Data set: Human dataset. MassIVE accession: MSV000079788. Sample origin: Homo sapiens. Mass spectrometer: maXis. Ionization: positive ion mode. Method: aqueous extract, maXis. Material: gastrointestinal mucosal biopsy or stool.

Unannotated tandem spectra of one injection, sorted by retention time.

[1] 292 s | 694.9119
101.0699 [196]
103.0528 [205]
120.0797 [298]
129.1019 [707]
136.0739 [161]
159.0910 [157]
167.0806 [188]
172.0679 [190]
173.1256 [283]
183.1130 [172]
183.1475 [201]
185.0899 [350]
185.1647 [636]
197.1266 [195]
199.0653 [156]
199.1067 [250]
201.1229 [287]
211.1460 [151]
213.0861 [316]
213.1590 [999]
214.1602 [172]
223.1518 [176]
226.1540 [184]
227.1023 [325]
229.1191 [298]
231.1693 [160]
242.1464 [269]
244.0904 [234]
284.1518 [178]
285.1577 [224]
336.1904 [161]
379.1615 [178]
473.2504 [182]
531.7829 [229]
532.2880 [193]
607.3343 [154]

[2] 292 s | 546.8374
102.0659 [227]
110.0721 [149]
117.0937 [158]
124.0781 [232]
127.0879 [164]
129.1013 [492]
130.0488 [118]
132.0799 [118]
133.0845 [999]
141.1004 [126]
144.0758 [297]
146.0922 [258]
152.0577 [147]
155.0968 [230]
159.0875 [258]
166.0598 [122]
166.0863 [143]
177.1104 [638]
186.1241 [181]
187.1082 [137]
188.1014 [141]
199.1121 [114]
221.1380 [376]
227.1005 [119]
229.0804 [139]
229.1175 [114]
241.1550 [115]
252.0999 [166]
267.1244 [124]
331.1712 [195]
349.1774 [131]
375.2009 [184]
378.2062 [115]
436.2485 [124]
459.2165 [135]
471.2831 [116]

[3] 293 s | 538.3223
102.0655 [624]
104.0510 [182]
110.0708 [420]
111.0748 [194]
120.0804 [268]
124.0806 [499]
129.1021 [558]
130.0866 [144]
132.0848 [200]
133.0858 [999]
135.0875 [171]
152.0552 [184]
155.0974 [389]
156.0700 [194]
167.0838 [218]
169.1306 [164]
175.1000 [189]
177.1106 [958]
181.0593 [173]
183.1418 [171]
185.0932 [203]
187.1085 [166]
199.1843 [164]
200.1395 [362]
201.1237 [410]
207.1080 [185]
213.0818 [164]
217.1366 [166]
221.1348 [184]
260.1940 [157]
285.1839 [187]
343.1928 [194]
361.2049 [149]
365.2396 [164]
426.1973 [198]
494.2627 [214]

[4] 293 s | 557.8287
102.0537 [180]
110.0691 [231]
112.0844 [158]
120.0805 [261]
129.0997 [449]
130.1094 [158]
133.0856 [999]
144.0756 [466]
155.0815 [156]
159.0878 [347]
166.0880 [313]
173.0893 [177]
175.1176 [200]
177.1104 [728]
183.1121 [161]
185.0893 [200]
186.1217 [170]
187.0715 [200]
199.1781 [339]
201.1206 [547]
210.1110 [162]
212.1027 [163]
213.0897 [227]
217.0778 [166]
221.1385 [347]
227.1070 [175]
227.1756 [439]
233.1444 [255]
240.1324 [152]
283.1774 [151]
313.1505 [216]
315.1297 [174]
328.1985 [158]
416.2592 [188]
475.2733 [165]
523.2613 [151]

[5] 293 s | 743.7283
110.0693 [146]
120.0802 [144]
129.1014 [685]
131.0806 [430]
159.0796 [291]
169.0988 [170]
173.0902 [361]
175.1180 [202]
183.1111 [259]
185.0911 [251]
186.1225 [620]
201.1215 [510]
213.1219 [159]
232.1396 [185]
245.0775 [211]
254.1485 [217]
258.1437 [397]
286.1750 [281]
300.1671 [154]
313.1518 [237]
315.1314 [177]
341.1814 [242]
344.1437 [186]
345.2227 [143]
355.1731 [148]
359.1901 [312]
372.2007 [212]
399.2332 [150]
412.2171 [502]
416.2585 [296]
417.2579 [164]
430.2258 [274]
543.3104 [170]
602.3257 [336]
659.3439 [999]
660.3507 [493]

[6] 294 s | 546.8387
102.0657 [287]
110.0702 [615]
113.1514 [185]
120.0795 [354]
122.0967 [194]
127.0844 [234]
129.1001 [442]
133.0848 [999]
134.0872 [400]
136.0742 [208]
143.1168 [252]
144.0765 [310]
146.1216 [192]
155.0941 [254]
157.1023 [310]
159.0907 [217]
166.0640 [264]
173.1269 [379]
177.1105 [613]
187.1421 [204]
188.1461 [236]
199.0918 [187]
200.1140 [208]
201.1253 [345]
221.1351 [194]
224.1596 [257]
226.1531 [338]
227.1072 [247]
229.1181 [215]
251.1524 [208]
259.1426 [187]
284.1349 [284]
318.7130 [206]
411.2131 [222]
449.2480 [259]
538.2688 [238]

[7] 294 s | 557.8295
110.0706 [571]
120.0792 [999]
129.1002 [447]
133.0841 [599]
141.0980 [226]
143.1176 [249]
144.0755 [558]
147.1148 [236]
155.1147 [266]
159.0848 [282]
166.0890 [333]
171.1132 [225]
172.1071 [282]
173.1255 [405]
177.1106 [447]
181.1077 [285]
185.0885 [207]
185.1600 [219]
186.1266 [257]
187.0691 [266]
199.1777 [630]
200.1329 [251]
200.1836 [261]
201.1210 [514]
221.1367 [308]
223.1086 [202]
223.1542 [280]
225.0987 [209]
227.1743 [603]
229.1200 [245]
230.1481 [217]
233.1484 [428]
242.1891 [205]
270.1835 [204]
481.2022 [202]
514.2852 [223]

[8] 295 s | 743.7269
120.0811 [338]
129.1014 [810]
131.0800 [386]
136.0746 [348]
141.1029 [300]
157.0974 [462]
159.0878 [406]
173.0956 [354]
183.1513 [416]
185.0873 [293]
186.1252 [346]
197.1260 [300]
200.1343 [426]
201.1247 [571]
213.0858 [364]
226.1197 [593]
226.1535 [311]
229.1181 [295]
232.1399 [273]
240.1286 [277]
243.1290 [308]
244.0985 [342]
258.1453 [332]
259.1541 [301]
260.1165 [300]
272.1583 [364]
312.1571 [269]
355.1929 [334]
412.2173 [273]
416.2557 [283]
430.2271 [322]
511.2801 [380]
543.3141 [291]
602.3222 [348]
659.3453 [999]
660.3395 [382]

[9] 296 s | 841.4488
110.0700 [784]
115.0858 [258]
120.0787 [490]
127.0845 [254]
129.1017 [665]
131.0784 [230]
136.0745 [640]
155.0797 [415]
159.0919 [384]
169.0940 [457]
169.1358 [273]
171.1092 [279]
173.1288 [371]
186.1231 [267]
199.1058 [522]
201.1213 [252]
203.0691 [256]
213.0883 [425]
227.1014 [246]
229.1149 [273]
237.1309 [999]
240.1330 [329]
245.0722 [379]
252.1356 [453]
261.1539 [236]
268.1671 [254]
312.1562 [275]
344.1441 [252]
350.2185 [405]
451.2648 [317]
469.2422 [234]
538.2757 [346]
553.3015 [275]
648.3156 [236]
663.3480 [279]
746.3771 [275]

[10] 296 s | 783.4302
102.0533 [219]
110.0710 [444]
111.0726 [237]
120.0795 [558]
129.1010 [999]
133.0623 [219]
136.0755 [419]
158.0921 [229]
169.0978 [316]
173.1245 [300]
183.1449 [197]
185.0932 [221]
187.1075 [204]
189.0834 [206]
199.1079 [227]
200.1386 [301]
201.0872 [207]
201.1220 [258]
213.0869 [209]
215.1360 [285]
226.1526 [249]
242.1095 [224]
272.0860 [221]
290.0963 [469]
299.1365 [317]
312.1487 [216]
357.1686 [256]
391.2075 [203]
403.1406 [433]
413.2254 [245]
428.2515 [201]
487.2957 [300]
574.3242 [390]
675.3358 [240]
687.4137 [607]
688.4180 [217]

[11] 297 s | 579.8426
110.0702 [279]
120.0810 [250]
127.0867 [170]
129.1013 [338]
130.0615 [157]
133.0848 [999]
134.0873 [146]
136.0754 [257]
143.0788 [172]
144.0755 [708]
147.1131 [206]
155.0964 [306]
158.0914 [122]
166.0885 [338]
170.0636 [124]
171.0775 [141]
172.1131 [156]
176.1163 [123]
177.1117 [719]
183.1481 [126]
187.1047 [132]
188.1002 [249]
201.1218 [286]
209.0984 [120]
210.1142 [201]
217.0826 [136]
221.1348 [323]
226.1194 [162]
226.1524 [173]
227.0654 [129]
243.1309 [143]
244.0915 [118]
265.1653 [138]
309.1861 [149]
429.1882 [123]

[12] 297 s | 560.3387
102.0533 [213]
102.0671 [303]
110.0706 [285]
115.0720 [155]
120.0813 [332]
124.0813 [309]
127.0847 [174]
129.1012 [458]
130.0632 [155]
131.0670 [180]
133.0850 [999]
142.0630 [164]
155.0979 [149]
156.0758 [169]
157.0943 [177]
159.0955 [232]
166.0917 [187]
177.1098 [479]
183.1482 [174]
187.1080 [133]
199.1784 [152]
201.1209 [194]
205.0996 [140]
209.1419 [143]
215.1423 [214]
217.0782 [135]
221.1320 [166]
227.1755 [137]
228.1069 [153]
239.1098 [169]
283.1093 [162]
284.1295 [132]
312.1394 [167]
356.2205 [160]
359.2386 [136]
536.2450 [140]
